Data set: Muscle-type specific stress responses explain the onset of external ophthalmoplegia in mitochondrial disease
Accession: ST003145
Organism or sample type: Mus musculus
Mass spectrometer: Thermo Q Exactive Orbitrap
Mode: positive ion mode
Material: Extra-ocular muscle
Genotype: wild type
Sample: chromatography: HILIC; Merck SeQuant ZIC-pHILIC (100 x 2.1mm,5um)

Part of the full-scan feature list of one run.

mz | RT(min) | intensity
205.097 | 8.28 | 1.9e7
188.071 | 8.28 | 1.4e7
174.185 | 8.28 | 7.4e6
123.055 | 8.30 | 2.6e6
138.055 | 8.32 | 4.5e7
83.060 | 8.34 | 3.0e6
59.061 | 8.35 | 4.4e7
104.071 | 8.35 | 6.5e6
59.061 | 8.39 | 4.3e7
59.061 | 8.47 | 4.9e7
83.060 | 8.55 | 3.0e6
104.071 | 8.57 | 1.2e7
244.093 | 8.59 | 8.0e6
224.128 | 8.59 | 5.1e6
487.178 | 8.61 | 4.8e6
59.061 | 8.67 | 5.0e7
104.071 | 8.67 | 1.5e7
72.081 | 8.74 | 1.0e7
58.065 | 8.76 | 6.7e6
118.086 | 8.82 | 7.0e7
117.111 | 8.82 | 4.0e6
83.060 | 8.82 | 3.5e6
72.081 | 8.84 | 1.1e7
74.096 | 8.84 | 6.3e6
198.124 | 8.86 | 3.2e6
99.080 | 8.86 | 2.6e6
74.096 | 8.92 | 6.1e6
99.080 | 8.92 | 3.2e6
59.061 | 8.94 | 4.5e7
130.086 | 8.94 | 6.6e6
99.080 | 8.96 | 4.1e6
116.107 | 8.98 | 1.4e8
58.065 | 8.98 | 1.4e7
134.118 | 8.98 | 2.4e6
170.092 | 9.02 | 1.6e7
59.061 | 9.04 | 4.2e7
118.086 | 9.08 | 3.2e7
116.071 | 9.08 | 1.9e7
104.071 | 9.08 | 6.0e6
59.061 | 9.12 | 4.1e7
70.065 | 9.12 | 4.3e6
58.065 | 9.13 | 1.0e7
59.061 | 9.15 | 3.7e7
58.065 | 9.17 | 8.6e6
83.060 | 9.17 | 3.1e6
59.061 | 9.19 | 3.7e7
70.065 | 9.21 | 1.2e7
160.097 | 9.21 | 8.8e6
74.096 | 9.21 | 6.1e6
83.060 | 9.23 | 3.5e6
116.071 | 9.25 | 2.2e8
70.065 | 9.27 | 1.5e7
117.074 | 9.27 | 1.2e7
171.113 | 9.29 | 5.0e6
194.085 | 9.29 | 2.9e6
327.158 | 9.29 | 2.2e6
136.076 | 9.35 | 3.0e6
59.061 | 9.37 | 2.9e7
284.099 | 9.43 | 3.0e6
182.081 | 9.45 | 5.5e7
118.086 | 9.45 | 3.2e7
229.155 | 9.45 | 3.2e7
74.096 | 9.45 | 6.4e6
104.071 | 9.45 | 5.0e6
136.076 | 9.47 | 6.6e6
165.055 | 9.47 | 6.2e6
59.061 | 9.49 | 2.6e7
166.053 | 9.50 | 1.2e7
143.082 | 9.52 | 3.2e6
162.112 | 9.54 | 1.0e9
169.036 | 9.54 | 3.2e6
162.104 | 9.58 | 1.0e7
162.103 | 9.58 | 3.7e6
160.133 | 9.60 | 9.7e7
247.058 | 9.60 | 3.4e6
59.073 | 9.60 | 2.6e6
146.118 | 9.62 | 1.4e7
162.122 | 9.62 | 6.4e6
162.100 | 9.62 | 2.6e6
162.112 | 9.66 | 2.1e9
118.086 | 9.66 | 2.2e7
58.065 | 9.66 | 8.0e6
83.060 | 9.66 | 3.6e6
60.081 | 9.66 | 2.1e6
163.110 | 9.68 | 8.8e6
262.128 | 9.70 | 3.9e7
162.124 | 9.70 | 4.4e6
160.133 | 9.72 | 1.8e8
162.120 | 9.72 | 1.5e7
162.118 | 9.72 | 1.3e7
162.057 | 9.72 | 2.8e6
162.090 | 9.72 | 2.2e6
162.125 | 9.72 | 2.1e6
146.118 | 9.74 | 4.4e7
104.071 | 9.74 | 6.5e6
202.180 | 9.74 | 2.7e6
175.108 | 9.78 | 1.6e7
248.113 | 9.81 | 1.4e7
385.129 | 9.81 | 3.3e6
59.061 | 9.83 | 1.3e7
357.213 | 9.83 | 7.0e6
194.085 | 9.85 | 2.4e6
104.071 | 9.87 | 9.2e6
574.094 | 9.87 | 4.5e6
172.170 | 9.87 | 2.6e6
74.096 | 9.89 | 6.2e6
90.091 | 9.89 | 2.5e6
220.191 | 9.91 | 2.8e6
59.061 | 9.99 | 1.1e7
74.096 | 9.99 | 7.6e6
90.091 | 9.99 | 4.2e6
59.061 | 10.05 | 1.1e7
90.091 | 10.05 | 3.1e6
83.060 | 10.07 | 3.1e6
120.065 | 10.07 | 2.3e6
452.217 | 10.09 | 2.5e6
285.119 | 10.11 | 2.3e6
242.127 | 10.11 | 2.1e6
241.129 | 10.12 | 1.5e8
170.092 | 10.12 | 3.7e6
212.102 | 10.12 | 3.2e6
121.068 | 10.12 | 2.5e6
130.159 | 10.14 | 2.3e6
130.159 | 10.20 | 2.5e6
120.066 | 10.24 | 3.1e7
126.022 | 10.26 | 3.3e7
104.071 | 10.26 | 7.6e6
74.096 | 10.26 | 7.6e6
74.060 | 10.26 | 3.6e6
83.060 | 10.26 | 3.1e6
102.055 | 10.26 | 2.9e6
59.061 | 10.28 | 7.6e6
276.192 | 10.28 | 7.0e6
143.049 | 10.28 | 3.4e6
212.095 | 10.32 | 4.0e7
59.061 | 10.38 | 5.9e6
559.158 | 10.38 | 2.2e6
348.070 | 10.42 | 5.8e7
136.062 | 10.44 | 2.6e6
143.049 | 10.46 | 1.7e7
393.078 | 10.46 | 6.9e6
126.017 | 10.47 | 3.1e6
251.037 | 10.49 | 1.1e8
501.066 | 10.49 | 2.2e7
626.080 | 10.49 | 1.3e7
518.092 | 10.49 | 9.9e6
108.011 | 10.49 | 4.7e6
127.021 | 10.49 | 4.0e6
259.108 | 10.49 | 2.3e6
258.110 | 10.51 | 7.7e8
376.051 | 10.51 | 3.4e7
167.049 | 10.51 | 1.3e7
378.046 | 10.51 | 4.6e6
643.107 | 10.51 | 3.5e6
126.022 | 10.53 | 4.8e8
143.049 | 10.53 | 2.2e7
83.060 | 10.53 | 3.7e6
184.073 | 10.53 | 3.4e6
104.107 | 10.53 | 2.2e6
108.011 | 10.55 | 4.6e6
258.124 | 10.55 | 4.2e6
261.144 | 10.57 | 1.1e7
133.074 | 10.57 | 7.8e6
126.027 | 10.57 | 4.0e6
377.055 | 10.57 | 2.3e6
132.077 | 10.59 | 1.8e9
664.116 | 10.59 | 3.8e6
127.019 | 10.59 | 2.2e6
332.562 | 10.61 | 4.4e6
389.179 | 10.63 | 2.9e6
90.055 | 10.67 | 4.8e7
132.072 | 10.67 | 2.2e7
215.070 | 10.67 | 7.1e6
632.136 | 10.67 | 2.4e6
465.099 | 10.67 | 2.1e6
507.121 | 10.69 | 5.9e6
257.092 | 10.69 | 2.8e6
308.091 | 10.71 | 2.8e7
74.096 | 10.71 | 8.4e6
513.176 | 10.71 | 4.3e6
132.077 | 10.73 | 4.5e9
72.055 | 10.73 | 3.5e6
650.299 | 10.76 | 2.4e6
57.045 | 10.76 | 2.1e6
132.077 | 10.78 | 4.7e9
263.146 | 10.78 | 1.6e8
133.074 | 10.78 | 4.9e7
519.230 | 10.78 | 1.0e7
87.079 | 10.78 | 3.4e6
525.285 | 10.80 | 1.2e7
132.037 | 10.82 | 8.8e6
57.045 | 10.82 | 2.2e6
133.080 | 10.84 | 2.1e8
134.081 | 10.84 | 1.9e7
114.066 | 10.84 | 6.1e6
264.143 | 10.84 | 3.3e6
134.077 | 10.84 | 2.8e6
132.073 | 10.86 | 3.8e7
132.118 | 10.86 | 9.2e6
230.096 | 10.86 | 4.4e6
132.062 | 10.88 | 5.8e6
132.116 | 10.88 | 5.2e6
249.156 | 10.88 | 4.9e6
278.146 | 10.88 | 2.6e6
147.076 | 10.90 | 1.2e8
132.072 | 10.90 | 3.4e7
132.085 | 10.90 | 1.3e7
132.067 | 10.90 | 8.8e6
130.050 | 10.92 | 6.5e7
110.027 | 10.92 | 2.5e6
132.093 | 10.96 | 4.7e6
84.044 | 10.96 | 4.6e6
133.061 | 10.96 | 4.6e6
59.061 | 11.00 | 3.2e6
102.055 | 11.00 | 2.4e6
148.060 | 11.02 | 7.9e7
132.059 | 11.02 | 2.9e6
118.086 | 11.03 | 2.1e7
74.096 | 11.07 | 6.9e6
59.061 | 11.07 | 3.5e6
184.073 | 11.11 | 4.4e7
176.055 | 11.13 | 6.2e6
104.071 | 11.13 | 6.1e6
146.092 | 11.15 | 6.3e6
147.076 | 11.19 | 5.3e7
130.050 | 11.19 | 2.8e7
210.087 | 11.19 | 5.3e6
227.114 | 11.21 | 6.4e7
216.063 | 11.21 | 9.7e6
106.050 | 11.21 | 3.9e6
271.104 | 11.21 | 2.3e6
104.071 | 11.25 | 3.9e7
134.045 | 11.29 | 2.8e7
118.086 | 11.29 | 2.4e7
87.044 | 11.29 | 6.5e6
86.060 | 11.29 | 6.1e6
59.061 | 11.29 | 3.8e6
88.039 | 11.29 | 2.9e6
60.081 | 11.31 | 2.1e6
133.080 | 11.32 | 1.8e7
106.050 | 11.32 | 1.1e7
560.079 | 11.32 | 8.3e6
224.128 | 11.32 | 3.7e6
76.039 | 11.32 | 3.6e6
171.113 | 11.32 | 2.3e6
258.110 | 11.34 | 3.8e6
162.112 | 11.34 | 3.0e6
132.073 | 11.34 | 2.6e6
173.021 | 11.36 | 1.7e7
83.060 | 11.36 | 3.5e6
156.077 | 11.38 | 7.4e6
489.115 | 11.38 | 6.9e6
212.095 | 11.40 | 3.0e7
74.096 | 11.40 | 9.4e6
159.076 | 11.40 | 3.5e6
276.119 | 11.40 | 3.0e6
86.060 | 11.40 | 2.9e6
76.039 | 11.42 | 1.2e7
74.096 | 11.46 | 8.1e6
212.043 | 11.50 | 5.7e6
106.086 | 11.52 | 1.2e7
218.114 | 11.52 | 2.2e6
176.103 | 11.54 | 5.2e7
159.076 | 11.54 | 1.7e7
106.086 | 11.58 | 1.5e7
59.061 | 11.58 | 2.4e6
137.046 | 11.60 | 2.8e6
156.077 | 11.64 | 1.7e7
74.096 | 11.64 | 8.3e6
241.129 | 11.64 | 4.0e6
59.061 | 11.64 | 2.6e6
118.061 | 11.68 | 1.0e7
156.077 | 11.69 | 1.8e7
349.054 | 11.73 | 7.1e7
137.046 | 11.73 | 3.1e7
88.112 | 11.73 | 3.7e6
697.101 | 11.73 | 3.2e6
83.060 | 11.73 | 2.9e6
102.128 | 11.73 | 2.5e6
59.061 | 11.73 | 2.2e6
158.154 | 11.75 | 4.1e7
59.061 | 11.77 | 2.3e6
371.036 | 11.79 | 1.2e7
64.016 | 11.85 | 2.6e6
142.027 | 11.87 | 2.3e6
158.154 | 11.89 | 7.6e7
156.077 | 11.89 | 2.1e7
399.144 | 11.89 | 2.7e6
142.026 | 11.91 | 2.9e6
146.118 | 11.93 | 9.9e6
74.096 | 12.03 | 8.9e6
64.016 | 12.03 | 5.0e6
128.953 | 12.07 | 1.1e7
74.097 | 12.09 | 8.2e6
64.016 | 12.11 | 6.7e6
132.077 | 12.11 | 2.4e6
74.096 | 12.12 | 1.0e7
178.993 | 12.12 | 4.0e6
62.982 | 12.20 | 9.2e6
64.016 | 12.20 | 7.7e6
283.019 | 12.20 | 2.7e6
142.948 | 12.22 | 9.4e6
64.016 | 12.26 | 1.1e7
164.930 | 12.28 | 1.1e7
204.923 | 12.32 | 4.4e6
64.016 | 12.34 | 1.1e7
186.912 | 12.36 | 5.3e6
226.904 | 12.38 | 4.3e6
106.972 | 12.38 | 3.0e6
62.982 | 12.40 | 1.6e7
64.016 | 12.42 | 1.3e7
203.053 | 12.42 | 2.9e6
74.096 | 12.44 | 9.4e6
168.946 | 12.46 | 2.1e7
62.982 | 12.46 | 1.7e7
62.982 | 12.50 | 1.9e7
64.016 | 12.50 | 1.5e7
327.080 | 12.53 | 4.6e6
106.972 | 12.53 | 3.9e6
305.001 | 12.53 | 3.4e6
132.077 | 12.53 | 2.3e6
114.066 | 12.53 | 2.2e6
305.098 | 12.55 | 5.1e6
283.019 | 12.55 | 4.9e6
62.982 | 12.59 | 1.9e7
74.096 | 12.59 | 8.9e6
168.946 | 12.61 | 2.3e7
64.016 | 12.61 | 1.5e7
296.918 | 12.63 | 5.8e6
212.936 | 12.63 | 2.8e6
380.900 | 12.63 | 2.8e6
128.953 | 12.67 | 1.0e8
234.918 | 12.67 | 1.8e7
274.910 | 12.67 | 1.6e7
340.882 | 12.67 | 6.3e6
318.900 | 12.67 | 4.6e6
252.928 | 12.69 | 3.1e6
168.946 | 12.73 | 2.5e7
106.972 | 12.73 | 3.5e6
142.948 | 12.73 | 3.0e6
62.982 | 12.77 | 1.8e7
83.060 | 12.77 | 2.4e6
62.982 | 12.81 | 1.7e7
64.016 | 12.83 | 1.4e7
62.982 | 12.85 | 1.8e7
74.096 | 12.85 | 1.0e7
142.948 | 12.85 | 2.5e6
114.066 | 12.85 | 2.1e6
64.016 | 12.92 | 1.0e7
144.927 | 12.94 | 3.6e6
142.948 | 12.98 | 2.5e6
62.982 | 13.00 | 1.2e7
62.982 | 13.04 | 1.3e7
118.086 | 13.08 | 1.5e7
74.096 | 13.08 | 9.7e6
74.096 | 13.12 | 8.6e6
78.956 | 13.16 | 3.0e6
144.927 | 13.24 | 1.1e7
160.901 | 13.24 | 4.7e6
184.920 | 13.24 | 2.5e6
74.096 | 13.26 | 9.8e6
78.956 | 13.34 | 5.2e6
118.086 | 13.38 | 1.4e7
94.930 | 13.38 | 4.2e6
78.956 | 13.40 | 6.6e6
160.901 | 13.46 | 1.7e7
78.956 | 13.46 | 7.1e6
162.899 | 13.51 | 3.1e6
118.086 | 13.53 | 1.5e7
74.096 | 13.53 | 1.2e7
78.956 | 13.53 | 7.2e6
178.873 | 13.53 | 5.8e6
94.930 | 13.59 | 2.0e7
96.928 | 13.61 | 3.5e6
156.077 | 13.61 | 2.3e6
160.901 | 13.63 | 2.6e7
118.086 | 13.63 | 1.7e7
178.873 | 13.63 | 1.1e7
83.060 | 13.63 | 2.4e6
94.930 | 13.65 | 2.4e7
74.096 | 13.69 | 9.6e6
298.813 | 13.71 | 3.7e6
176.875 | 13.75 | 7.9e7
216.868 | 13.77 | 3.8e6
314.787 | 13.77 | 3.7e6
96.928 | 13.77 | 3.5e6
232.842 | 13.77 | 3.3e6
276.831 | 13.79 | 3.1e6
94.930 | 13.85 | 2.3e7
96.928 | 13.85 | 3.3e6
74.096 | 13.93 | 9.3e6
94.930 | 14.04 | 1.7e7
160.901 | 14.04 | 1.3e7
94.930 | 14.08 | 1.5e7
74.096 | 14.16 | 9.7e6
94.930 | 14.18 | 1.2e7
160.901 | 14.18 | 8.5e6
78.956 | 14.22 | 2.8e6
74.096 | 14.30 | 1.0e7
203.150 | 14.38 | 3.7e6
